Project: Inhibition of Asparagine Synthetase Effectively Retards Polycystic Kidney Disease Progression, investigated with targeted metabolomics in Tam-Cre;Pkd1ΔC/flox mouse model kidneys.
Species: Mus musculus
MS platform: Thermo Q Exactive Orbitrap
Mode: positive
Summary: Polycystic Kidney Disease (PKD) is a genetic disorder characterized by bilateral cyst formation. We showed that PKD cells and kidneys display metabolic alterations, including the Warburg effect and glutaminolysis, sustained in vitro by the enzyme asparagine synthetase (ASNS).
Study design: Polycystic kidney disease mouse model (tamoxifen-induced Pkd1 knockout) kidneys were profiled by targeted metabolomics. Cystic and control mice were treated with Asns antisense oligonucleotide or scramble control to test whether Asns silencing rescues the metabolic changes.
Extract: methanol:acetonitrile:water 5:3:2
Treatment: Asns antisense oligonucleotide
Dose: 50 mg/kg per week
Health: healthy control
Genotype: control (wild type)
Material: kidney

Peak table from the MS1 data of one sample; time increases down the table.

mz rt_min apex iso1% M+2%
166.994 3.80 1.9e5 - -
406.250 3.80 1.9e5 - -
81.521 3.80 1.9e6 - -
168.999 3.80 1.2e6 - -
419.756 3.80 1.0e6 65 -
131.022 3.80 8.4e5 - -
117.024 3.80 7.6e5 - -
438.298 3.80 6.5e5 - -
414.735 3.80 5.0e5 - -
196.994 3.80 4.9e5 - -
764.523 3.80 4.8e5 57 -
118.017 3.80 3.6e5 - -
117.523 3.80 2.8e5 - -
141.039 3.80 2.7e5 - -
397.724 3.80 1.7e5 - -
137.037 3.81 1.9e6 - -
420.764 3.81 1.8e6 24 -
343.286 3.81 1.1e6 68 -
161.494 3.81 8.2e5 - -
117.026 3.81 7.3e5 - -
165.983 3.81 6.5e5 - -
127.972 3.81 6.0e5 - -
431.756 3.81 6.0e5 36 -
140.951 3.81 5.2e5 - -
421.257 3.81 5.1e5 - -
150.988 3.81 4.8e5 - -
140.981 3.81 4.4e5 - -
108.962 3.81 4.1e5 - -
415.772 3.81 4.1e5 - -
456.198 3.81 3.8e5 - -
126.030 3.81 3.3e5 - -
428.269 3.81 3.1e5 - -
105.516 3.81 2.4e5 - -
272.902 3.81 1.4e5 - -
110.018 3.81 1.2e6 - -
703.575 3.81 1.1e6 57 -
436.766 3.81 7.9e5 86 -
96.011 3.81 6.1e5 - -
115.527 3.81 5.1e5 - -
166.004 3.81 4.6e5 - -
